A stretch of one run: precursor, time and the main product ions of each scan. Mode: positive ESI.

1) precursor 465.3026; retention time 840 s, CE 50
70.0652(932)|84.0806(631)|86.0601(999)|432.2939(494)

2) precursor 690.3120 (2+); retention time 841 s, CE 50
143.0813(512)|146.8260(175)|155.0821(171)|171.0767(363)|187.1080(999)|228.4076(522)|357.1779(199)|425.1755(193)|454.2304(527)|628.2653(380)|798.3388(263)|926.4010(306)|1065.4500(280)|1193.4850(238)

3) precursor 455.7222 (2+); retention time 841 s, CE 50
228.4284(999)|229.1911(218)|314.5024(263)

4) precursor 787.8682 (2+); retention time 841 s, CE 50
165.7323(120)|189.6497(104)|228.4097(999)|256.8182(108)|440.1942(142)|521.5942(141)|787.8710(412)|821.8727(126)|897.6110(114)|914.2744(116)|1061.9084(119)|1280.0388(122)|1534.5505(143)

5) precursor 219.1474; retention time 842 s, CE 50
56.0495(47)|57.0527(20)|60.0444(21)|74.0600(20)|84.0807(984)|85.0840(999)|86.0965(15)|129.1022(23)|130.0862(15)|130.1058(41)|131.0901(25)|147.1127(14)|148.1162(18)|202.1272(52)

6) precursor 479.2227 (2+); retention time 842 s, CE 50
112.6465(102)|165.2424(89)|182.2053(90)|228.4059(999)|228.4379(323)|264.6034(83)|520.8257(93)|524.3369(90)|769.3500(104)

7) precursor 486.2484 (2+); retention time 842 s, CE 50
129.1022(223)|173.0572(133)|228.4010(970)|228.4332(999)|270.2158(123)|290.1312(104)|321.0240(105)|331.2109(110)|556.1898(118)|606.4611(130)|643.1843(137)

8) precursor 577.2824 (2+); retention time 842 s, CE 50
128.1064(231)|129.1027(599)|130.0864(612)|147.1130(794)|149.2377(180)|173.1293(407)|228.4128(679)|262.1401(999)|360.1396(223)|377.1659(654)

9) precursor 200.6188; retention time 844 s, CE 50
56.0496(24)|60.0559(14)|67.0542(42)|67.9864(11)|70.0652(22)|84.0807(999)|97.0396(14)|99.0550(47)|112.0756(15)|129.1024(25)|138.0916(15)|179.9046(11)|183.1128(24)|184.0968(22)

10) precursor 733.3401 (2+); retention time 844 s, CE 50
156.4957(41)|228.3908(76)|228.4176(999)|1170.2021(62)

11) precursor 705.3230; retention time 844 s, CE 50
118.9022(103)|127.0865(179)|136.5118(107)|228.4011(824)|228.4331(999)

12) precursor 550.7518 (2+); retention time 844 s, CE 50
129.1033(160)|228.4011(991)|228.4330(999)|242.4568(147)|355.2367(186)|384.1662(160)|1013.6000(193)

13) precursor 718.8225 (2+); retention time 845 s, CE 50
171.0761(112)|228.4172(999)|491.5598(82)|711.5621(86)|1393.7479(94)

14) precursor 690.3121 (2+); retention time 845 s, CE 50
143.0811(676)|187.1077(999)|216.1831(390)|228.4227(900)|448.2017(399)|454.2314(350)|470.1027(354)|624.3046(363)|628.2701(440)|634.2181(295)|771.8474(361)|798.3316(508)|983.4973(326)|1065.4607(355)

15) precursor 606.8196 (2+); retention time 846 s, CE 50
129.1023(196)|131.2458(86)|171.0772(167)|228.4062(999)|228.4380(311)|235.8636(83)|345.1800(86)|469.3909(90)|603.7477(90)|797.4249(216)|825.4268(98)

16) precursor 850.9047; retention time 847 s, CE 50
104.9828(859)|290.2028(842)|405.8615(999)|681.9416(834)|781.2899(884)|839.6436(804)

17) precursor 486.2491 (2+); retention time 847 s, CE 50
129.1022(207)|138.4288(111)|145.0605(109)|173.0550(116)|175.1191(86)|225.6112(82)|228.4177(999)|250.8344(84)|277.5567(83)|316.7269(83)|331.2102(92)|364.7077(104)

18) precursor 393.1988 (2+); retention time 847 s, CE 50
84.0807(999)|86.0599(709)|129.1024(339)|130.0863(428)|147.1134(249)|153.0661(263)|195.0761(261)|202.2819(143)|218.0340(133)|228.4172(747)|370.1852(176)|540.2532(172)|568.2501(232)|611.2928(302)

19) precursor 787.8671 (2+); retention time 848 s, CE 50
228.4032(999)|228.4356(713)|674.8461(210)|737.1626(181)|787.8706(587)|965.4658(207)

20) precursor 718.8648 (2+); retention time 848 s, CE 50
150.1851(116)|171.0764(214)|187.1082(306)|228.3985(222)|228.4290(549)|262.8861(108)|265.8011(95)|357.1732(129)|424.2407(128)|618.1180(127)|683.3522(138)|718.8663(999)|871.2578(114)|1208.8657(137)

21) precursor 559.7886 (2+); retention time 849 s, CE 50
155.0834(165)|168.3552(161)|169.1070(206)|228.3622(158)|228.4182(999)|228.4675(157)|424.7858(177)|494.3189(177)|551.2694(211)|559.7869(474)|791.9461(195)

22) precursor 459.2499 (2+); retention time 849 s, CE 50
129.1023(946)|131.0027(178)|228.4177(999)|267.7133(199)|315.1281(178)|483.9950(195)

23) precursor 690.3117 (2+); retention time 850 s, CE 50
187.1088(937)|191.6477(680)|209.3718(716)|228.4051(965)|228.4310(999)|247.0015(626)|258.3871(654)|263.9917(729)|335.3506(617)|521.3788(727)

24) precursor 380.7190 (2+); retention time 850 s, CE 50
84.0806(999)|88.5249(115)|160.5393(123)|228.4076(231)|352.7638(117)|485.4573(105)

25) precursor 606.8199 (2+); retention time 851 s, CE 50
126.1409(197)|129.1018(376)|130.0877(210)|143.0817(242)|155.0827(286)|156.4604(202)|159.3121(269)|171.0761(380)|228.3989(514)|228.4298(999)|761.1295(266)|797.4263(400)

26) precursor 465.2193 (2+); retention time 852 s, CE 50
115.3810(116)|143.0818(392)|171.0773(269)|189.9763(131)|199.2811(117)|200.4828(119)|228.4043(999)|228.4369(591)|491.8878(129)|570.1147(152)|641.3619(162)

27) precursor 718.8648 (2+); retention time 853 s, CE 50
155.0813(59)|165.6488(48)|171.0765(218)|176.2419(49)|187.1075(299)|228.4170(358)|319.9649(46)|357.1770(77)|625.3004(245)|718.8655(999)|755.8865(51)|811.4024(72)|1063.5084(72)|1249.5831(84)

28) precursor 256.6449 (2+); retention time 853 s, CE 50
58.5871(80)|84.0808(999)|86.0964(149)|98.0604(122)|98.0965(318)|110.0713(841)|113.0791(77)|126.0557(95)|129.1023(111)|139.0870(231)|162.1656(87)|223.1463(117)|228.4173(510)|319.9919(78)

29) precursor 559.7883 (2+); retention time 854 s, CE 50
120.0812(127)|129.1027(116)|161.8218(120)|163.4417(88)|169.1089(122)|169.7493(112)|228.3958(290)|228.4279(999)|261.4901(103)|384.7147(120)|559.7860(197)|875.7817(110)

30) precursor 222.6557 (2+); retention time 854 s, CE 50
57.8176(50)|60.0556(257)|70.0651(999)|86.0964(107)|97.1573(49)|112.0869(64)|151.9510(48)|175.1197(147)|228.4058(409)|228.4381(170)|263.8183(60)|271.1774(65)|288.2026(106)|310.2243(54)

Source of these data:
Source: Escherichia coli
MS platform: Thermo Orbitrap Exploris 240
Treatment: untreated growth control
Time: 2 h
Strain: clinical isolate
Material: culture supernatant
Sample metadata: timepoint: 2h
Title: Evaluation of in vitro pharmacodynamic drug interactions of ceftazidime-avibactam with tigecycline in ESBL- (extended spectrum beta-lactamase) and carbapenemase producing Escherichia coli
